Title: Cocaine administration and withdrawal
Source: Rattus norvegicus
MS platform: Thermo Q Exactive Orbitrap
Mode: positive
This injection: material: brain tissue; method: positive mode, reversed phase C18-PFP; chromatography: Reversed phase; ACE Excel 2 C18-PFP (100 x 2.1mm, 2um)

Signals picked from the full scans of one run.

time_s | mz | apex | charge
140 | 306.3 | 8.0e4 | 1
140 | 194.1 | 7.1e4 | -
140 | 225.2 | 4.0e4 | -
140 | 176.1 | 4.8e4 | -
140 | 574.1 | 4.3e4 | 1
140 | 159.1 | 4.2e4 | -
140 | 515.1 | 3.3e4 | 1
140 | 469.2 | 3.2e4 | -
140 | 578.0 | 3.1e4 | -
140 | 148.1 | 2.9e4 | -
140 | 479.7 | 2.9e4 | 1
141 | 87.2 | 6.0e4 | -
141 | 295.1 | 5.3e4 | -
141 | 172.1 | 5.1e4 | -
141 | 137.2 | 3.2e4 | -
142 | 97.9 | 8.5e4 | -
142 | 440.9 | 7.9e4 | 1
142 | 144.2 | 5.8e4 | -
142 | 162.1 | 4.0e4 | -
142 | 220.1 | 3.8e4 | -
142 | 80.3 | 2.9e4 | -
142 | 94.2 | 2.8e4 | -
142 | 180.2 | 9.1e4 | -
142 | 975.8 | 4.0e4 | 1
142 | 610.2 | 3.9e4 | -
142 | 104.3 | 3.8e4 | -
142 | 292.2 | 3.8e4 | -
142 | 653.8 | 3.4e4 | -
143 | 697.3 | 3.9e4 | -
144 | 344.9 | 7.1e4 | 1
144 | 686.2 | 5.5e4 | -
144 | 704.1 | 2.8e4 | -
144 | 605.8 | 4.7e4 | -
144 | 523.2 | 2.8e4 | -
144 | 95.2 | 6.4e4 | -
144 | 262.1 | 5.9e4 | -
145 | 627.1 | 3.9e4 | 1
145 | 413.0 | 7.4e4 | -
145 | 173.1 | 3.8e4 | -
145 | 113.2 | 2.9e4 | -
146 | 813.2 | 5.0e4 | 1
146 | 237.1 | 8.4e4 | 1
146 | 283.2 | 4.3e4 | -
146 | 305.2 | 4.0e4 | -
146 | 105.1 | 3.5e4 | -
146 | 976.3 | 3.2e4 | -
146 | 161.1 | 3.2e4 | -
147 | 160.2 | 1.1e5 | -
147 | 314.2 | 9.8e4 | 1
147 | 224.1 | 8.0e4 | -
147 | 482.6 | 6.6e4 | -
147 | 643.2 | 5.2e4 | -
147 | 177.0 | 4.2e4 | -
147 | 241.0 | 2.8e4 | -
147 | 477.2 | 1.0e5 | -
147 | 794.4 | 9.0e4 | 1
147 | 253.9 | 4.6e4 | -
147 | 545.3 | 3.8e4 | -
147 | 651.4 | 3.5e4 | 1
147 | 503.1 | 3.5e4 | 1
147 | 354.2 | 6.4e4 | -
147 | 426.0 | 4.0e4 | 1
147 | 665.2 | 3.1e4 | 1
148 | 495.0 | 8.0e4 | 1
148 | 182.1 | 3.0e4 | -
148 | 218.1 | 5.0e4 | -
148 | 457.2 | 4.3e4 | -
148 | 127.2 | 3.9e4 | -
148 | 659.5 | 3.7e4 | -
148 | 761.2 | 3.3e4 | 1
148 | 165.0 | 3.2e4 | -
148 | 327.7 | 2.8e4 | -
149 | 206.1 | 5.9e4 | -
149 | 234.0 | 3.9e4 | -
149 | 307.1 | 3.5e4 | 1
149 | 366.7 | 3.1e4 | -
149 | 330.1 | 2.8e4 | -
149 | 487.2 | 3.9e4 | -
149 | 348.1 | 3.9e4 | -
150 | 199.0 | 6.8e4 | -
150 | 746.6 | 3.2e4 | -
150 | 486.3 | 3.0e4 | -
150 | 402.4 | 5.1e4 | -
150 | 179.2 | 4.1e4 | -
150 | 305.2 | 4.1e4 | 1
150 | 143.2 | 4.0e4 | -
150 | 213.9 | 3.5e4 | -
150 | 288.1 | 3.3e4 | -
150 | 215.0 | 2.9e4 | -
150 | 537.1 | 2.8e4 | -
151 | 983.7 | 5.7e4 | -
151 | 797.5 | 4.8e4 | -
151 | 736.6 | 2.7e4 | 1
151 | 414.0 | 8.8e4 | -
151 | 361.1 | 9.3e4 | -
151 | 390.1 | 7.1e4 | -
151 | 571.9 | 6.1e4 | -
151 | 442.3 | 6.1e4 | -
151 | 517.0 | 5.0e4 | 1
151 | 249.2 | 4.9e4 | -
151 | 591.7 | 4.7e4 | -
151 | 254.1 | 4.5e4 | -
151 | 433.7 | 4.1e4 | -
151 | 648.2 | 4.1e4 | -
151 | 431.4 | 4.0e4 | -
151 | 272.1 | 3.6e4 | -
151 | 452.4 | 3.5e4 | -
151 | 381.1 | 3.5e4 | -
151 | 436.6 | 3.3e4 | -
151 | 529.6 | 3.2e4 | -
151 | 594.2 | 2.9e4 | -
152 | 448.8 | 9.5e4 | 1
152 | 446.3 | 9.2e4 | -
152 | 557.6 | 7.6e4 | -
152 | 552.6 | 6.4e4 | -
152 | 451.6 | 6.2e4 | -
152 | 82.9 | 5.5e4 | -
152 | 558.7 | 5.5e4 | -
152 | 192.1 | 5.3e4 | -
152 | 438.9 | 5.3e4 | -
152 | 590.7 | 4.8e4 | -
152 | 581.7 | 4.6e4 | -
152 | 334.4 | 4.6e4 | -
152 | 442.5 | 4.2e4 | -
152 | 556.7 | 3.8e4 | -
152 | 258.0 | 3.5e4 | -
152 | 434.4 | 3.2e4 | -
152 | 655.2 | 3.2e4 | -
152 | 441.0 | 2.9e4 | -
152 | 671.5 | 2.8e4 | -
152 | 230.1 | 2.8e4 | -
152 | 286.0 | 2.7e4 | -
152 | 375.0 | 1.2e5 | 1
152 | 585.1 | 8.7e4 | 1
152 | 582.9 | 8.1e4 | -
152 | 577.1 | 6.6e4 | 1
152 | 545.7 | 5.7e4 | -
152 | 483.1 | 4.6e4 | -
152 | 662.5 | 4.0e4 | -
152 | 539.1 | 3.4e4 | -
152 | 708.0 | 3.3e4 | -
152 | 456.1 | 3.2e4 | -
152 | 718.9 | 3.2e4 | -
152 | 579.0 | 3.2e4 | -
152 | 538.2 | 3.1e4 | -
153 | 573.0 | 1.2e5 | -
153 | 596.3 | 9.8e4 | -
153 | 601.9 | 8.8e4 | -
153 | 597.3 | 7.9e4 | -
153 | 728.0 | 4.2e4 | -
153 | 600.7 | 3.9e4 | -
153 | 580.4 | 3.7e4 | -
153 | 564.6 | 3.6e4 | -
153 | 406.1 | 3.4e4 | -
153 | 656.4 | 3.1e4 | -
153 | 444.7 | 1.2e5 | -
153 | 367.0 | 7.4e4 | -
153 | 443.8 | 6.4e4 | -
153 | 723.9 | 5.8e4 | 1
153 | 590.9 | 5.5e4 | -
153 | 110.2 | 5.4e4 | -
153 | 274.0 | 5.1e4 | -
153 | 602.5 | 5.0e4 | -
153 | 774.7 | 4.6e4 | -
153 | 622.6 | 4.5e4 | -
153 | 802.9 | 4.3e4 | -
153 | 657.4 | 4.1e4 | -
153 | 667.6 | 4.1e4 | -
153 | 714.2 | 4.0e4 | -
153 | 727.2 | 3.9e4 | -
153 | 561.1 | 3.6e4 | -
153 | 383.1 | 3.2e4 | -
153 | 559.2 | 2.9e4 | -
153 | 589.0 | 2.9e4 | -
153 | 689.2 | 2.7e4 | -
154 | 576.9 | 6.5e4 | -
154 | 651.8 | 5.6e4 | -
154 | 653.4 | 5.1e4 | -
154 | 302.0 | 4.8e4 | -
154 | 384.0 | 4.2e4 | -
154 | 616.9 | 4.1e4 | -
154 | 605.2 | 4.0e4 | -
154 | 319.0 | 3.9e4 | -
154 | 245.0 | 3.8e4 | -
154 | 246.1 | 3.4e4 | -
154 | 615.8 | 3.1e4 | -
154 | 774.0 | 3.1e4 | -
154 | 666.5 | 3.1e4 | -
154 | 609.1 | 3.0e4 | -
154 | 614.7 | 3.0e4 | -
154 | 624.0 | 2.8e4 | -
154 | 619.0 | 2.7e4 | -
154 | 217.1 | 7.2e4 | -
154 | 316.0 | 7.1e4 | 1
154 | 652.5 | 4.4e4 | -
154 | 707.0 | 3.9e4 | -
154 | 768.3 | 3.7e4 | -
154 | 541.5 | 3.6e4 | -
154 | 622.9 | 3.5e4 | -
154 | 604.3 | 3.4e4 | -
154 | 216.3 | 3.2e4 | -
154 | 659.6 | 3.2e4 | -
154 | 767.5 | 3.2e4 | -
154 | 423.1 | 3.0e4 | -
154 | 413.2 | 2.9e4 | -
154 | 778.8 | 2.8e4 | -
154 | 702.8 | 2.8e4 | -
154 | 614.9 | 2.7e4 | -
155 | 584.1 | 1.2e5 | -
155 | 653.0 | 6.5e4 | -
155 | 481.0 | 5.3e4 | -
155 | 670.7 | 3.5e4 | -
155 | 291.3 | 3.0e4 | -
155 | 777.1 | 2.9e4 | -
155 | 318.2 | 2.8e4 | -
155 | 399.0 | 1.1e5 | -
155 | 566.6 | 9.6e4 | 1
155 | 195.1 | 8.0e4 | -
155 | 584.8 | 5.9e4 | -
155 | 612.0 | 4.7e4 | -
155 | 908.5 | 3.9e4 | -
155 | 158.2 | 3.7e4 | -
155 | 393.2 | 3.7e4 | -
155 | 711.3 | 3.4e4 | -
155 | 524.0 | 1.1e5 | -
155 | 710.8 | 1.0e5 | -
155 | 566.1 | 3.4e4 | -
155 | 709.6 | 2.7e4 | -
156 | 947.5 | 9.4e4 | 1
156 | 333.1 | 5.7e4 | 1
156 | 599.5 | 5.3e4 | -
156 | 663.7 | 4.7e4 | -
156 | 754.9 | 4.3e4 | -
156 | 210.0 | 3.7e4 | -
156 | 453.8 | 1.1e5 | -
156 | 712.1 | 1.0e5 | -
156 | 95.4 | 7.4e4 | -
156 | 312.3 | 5.4e4 | -
156 | 234.0 | 4.7e4 | -
157 | 414.9 | 1.0e5 | -
157 | 755.7 | 8.7e4 | -
157 | 311.3 | 5.2e4 | -
157 | 762.9 | 3.7e4 | 1
157 | 427.1 | 6.0e4 | 1
157 | 711.9 | 7.6e4 | -
157 | 600.4 | 5.4e4 | -
157 | 852.7 | 5.3e4 | 1
157 | 775.3 | 4.8e4 | 1
157 | 720.2 | 3.5e4 | -
157 | 949.0 | 3.3e4 | -
157 | 900.4 | 3.2e4 | -
157 | 966.3 | 3.0e4 | -
158 | 725.2 | 1.2e5 | -
158 | 580.3 | 1.1e5 | -
158 | 526.3 | 9.0e4 | -
158 | 295.2 | 7.0e4 | -
158 | 327.3 | 5.1e4 | -
158 | 690.9 | 4.7e4 | -
158 | 349.2 | 4.5e4 | -
158 | 209.1 | 4.3e4 | -
158 | 587.3 | 3.6e4 | -
158 | 375.1 | 8.5e4 | 1
158 | 596.0 | 3.3e4 | -
159 | 628.4 | 9.1e4 | -
159 | 757.9 | 4.3e4 | -
159 | 671.0 | 3.5e4 | -
159 | 836.4 | 3.5e4 | -
159 | 173.1 | 3.4e4 | -
159 | 622.4 | 3.0e4 | -
159 | 715.4 | 2.9e4 | -
159 | 784.6 | 1.1e5 | 1
159 | 834.6 | 7.1e4 | -
159 | 502.4 | 6.4e4 | -
159 | 757.0 | 5.3e4 | -
159 | 765.3 | 4.3e4 | 1
159 | 224.1 | 4.3e4 | -
159 | 785.9 | 3.8e4 | -
160 | 564.0 | 1.1e5 | -
160 | 267.9 | 1.0e5 | 1
160 | 251.1 | 1.0e5 | 1
160 | 212.2 | 5.7e4 | -
160 | 165.1 | 4.0e4 | -
160 | 565.7 | 4.0e4 | -
160 | 929.8 | 3.3e4 | -
160 | 488.5 | 3.0e4 | -
160 | 213.0 | 3.0e4 | -
160 | 674.2 | 6.3e4 | -
160 | 898.7 | 2.7e4 | -
161 | 451.8 | 9.2e4 | 1
161 | 598.4 | 4.8e4 | -
161 | 367.1 | 4.4e4 | -
161 | 597.8 | 4.3e4 | -
161 | 657.2 | 4.3e4 | -
161 | 857.0 | 3.2e4 | -
161 | 511.1 | 3.2e4 | -
161 | 525.9 | 5.7e4 | -
161 | 466.2 | 2.8e4 | -
161 | 154.2 | 9.4e4 | -
161 | 397.9 | 7.7e4 | -
161 | 259.3 | 4.9e4 | -
161 | 349.7 | 4.8e4 | -
161 | 156.2 | 4.2e4 | -
161 | 820.5 | 3.8e4 | -
161 | 313.0 | 3.8e4 | -
161 | 795.5 | 3.5e4 | -
161 | 938.9 | 3.1e4 | -
161 | 314.4 | 2.7e4 | -
162 | 231.5 | 7.9e4 | -
162 | 259.9 | 6.8e4 | -
162 | 940.1 | 4.0e4 | -
162 | 855.7 | 3.2e4 | -
162 | 352.8 | 2.9e4 | -
162 | 348.0 | 1.1e5 | 1
162 | 350.9 | 8.8e4 | 1
162 | 230.7 | 8.5e4 | -
162 | 939.4 | 5.8e4 | -
162 | 763.2 | 5.8e4 | -
162 | 331.0 | 4.0e4 | -
162 | 864.0 | 3.4e4 | -
162 | 903.5 | 3.1e4 | -
163 | 722.4 | 4.8e4 | -
163 | 747.2 | 4.5e4 | -
163 | 718.7 | 4.5e4 | -
163 | 288.1 | 3.1e4 | -
163 | 720.7 | 3.0e4 | -
163 | 931.3 | 6.7e4 | 1
163 | 704.5 | 3.5e4 | -
163 | 464.4 | 3.1e4 | -
163 | 555.2 | 1.1e5 | -
163 | 865.8 | 6.8e4 | -
163 | 536.1 | 4.8e4 | 1
163 | 576.7 | 4.6e4 | 1
163 | 660.2 | 4.5e4 | -
163 | 672.2 | 4.3e4 | -
163 | 662.2 | 3.9e4 | -
163 | 681.1 | 3.8e4 | -
163 | 889.0 | 3.3e4 | -
163 | 937.0 | 2.9e4 | -
163 | 892.5 | 2.9e4 | -
163 | 703.5 | 2.7e4 | -
164 | 438.0 | 1.1e5 | -
164 | 947.5 | 6.6e4 | 1
164 | 716.3 | 5.8e4 | 1
164 | 558.7 | 5.6e4 | -
164 | 561.9 | 5.3e4 | -
164 | 557.7 | 4.6e4 | -
164 | 536.4 | 4.3e4 | -
164 | 184.1 | 4.3e4 | -
164 | 687.1 | 4.2e4 | 1
164 | 659.0 | 4.1e4 | -
164 | 573.3 | 4.1e4 | -
164 | 667.3 | 3.8e4 | -
164 | 892.8 | 3.6e4 | -
164 | 530.0 | 3.3e4 | -
164 | 694.9 | 3.2e4 | 1
164 | 565.2 | 3.1e4 | -
164 | 707.8 | 2.7e4 | -
164 | 502.9 | 1.2e5 | 1
164 | 837.0 | 5.3e4 | -
164 | 457.3 | 4.2e4 | 1
164 | 696.8 | 3.6e4 | -
164 | 646.6 | 3.3e4 | -
164 | 175.1 | 2.8e4 | -
164 | 339.2 | 2.8e4 | -
165 | 815.1 | 6.5e4 | -
165 | 148.3 | 5.0e4 | -
165 | 561.1 | 4.9e4 | -
165 | 526.9 | 4.9e4 | -
165 | 659.4 | 3.3e4 | -
165 | 564.3 | 3.1e4 | -
165 | 302.3 | 2.9e4 | -
165 | 124.2 | 2.9e4 | -
165 | 766.0 | 2.7e4 | -
165 | 373.1 | 1.1e5 | 1
165 | 618.5 | 6.6e4 | -
165 | 824.3 | 6.0e4 | -
165 | 562.3 | 3.8e4 | -
165 | 708.5 | 2.8e4 | -
165 | 660.4 | 1.2e5 | -
165 | 149.1 | 1.2e5 | -
165 | 238.2 | 1.0e5 | -
165 | 594.5 | 5.0e4 | -
165 | 240.1 | 4.1e4 | 1
165 | 518.2 | 4.0e4 | -
165 | 825.0 | 3.6e4 | -
165 | 767.2 | 3.4e4 | -
165 | 602.6 | 3.0e4 | -
165 | 622.5 | 2.9e4 | -
165 | 876.9 | 2.8e4 | -
166 | 739.3 | 8.1e4 | -
166 | 323.2 | 5.3e4 | 1
166 | 986.7 | 4.9e4 | -
166 | 642.9 | 3.7e4 | 1
166 | 94.5 | 2.7e4 | -
166 | 178.1 | 8.4e4 | -
166 | 161.1 | 7.7e4 | -
166 | 742.8 | 6.2e4 | -
166 | 630.0 | 4.0e4 | -
166 | 619.8 | 3.4e4 | -
166 | 624.6 | 3.0e4 | -
